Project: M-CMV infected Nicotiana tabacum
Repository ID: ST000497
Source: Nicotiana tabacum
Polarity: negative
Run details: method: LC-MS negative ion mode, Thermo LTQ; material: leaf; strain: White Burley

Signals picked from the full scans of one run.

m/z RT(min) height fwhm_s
612.5 3.80 6.9e2 12
440.6 3.80 6.9e2 4
453.3 3.81 3.0e3 2
327.2 3.81 1.2e3 2
82.3 3.81 8.8e2 4
456.4 3.81 8.7e2 4
582.5 3.81 7.4e2 8
251.9 3.81 7.1e2 18
366.3 3.81 6.7e2 3
420.7 3.81 6.2e2 12
325.2 3.82 3.4e3 2
282.3 3.82 1.1e3 3
439.1 3.82 9.5e2 2
319.4 3.82 8.2e2 2
308.2 3.82 6.9e2 7
505.4 3.82 6.9e2 6
341.2 3.83 4.0e3 2
401.0 3.83 2.2e3 4
237.0 3.83 1.6e3 10
857.3 3.83 1.1e3 3
435.1 3.83 9.1e2 3
442.1 3.83 6.3e2 7
272.3 3.83 1.1e3 10
685.7 3.83 8.1e2 4
417.1 3.83 7.4e2 3
732.9 3.83 7.0e2 5
418.3 3.83 6.3e2 10
400.4 3.83 6.3e2 12
339.2 3.84 1.5e3 4
340.3 3.84 6.7e2 5
351.5 3.84 6.3e2 9
357.1 3.85 3.4e3 1
423.1 3.85 1.6e3 2
513.0 3.85 7.6e2 6
489.2 3.85 7.2e2 2
527.3 3.86 1.6e3 2
793.4 3.86 1.2e3 2
257.2 3.86 9.0e2 15
395.1 3.86 8.9e2 6
581.6 3.86 8.0e2 2
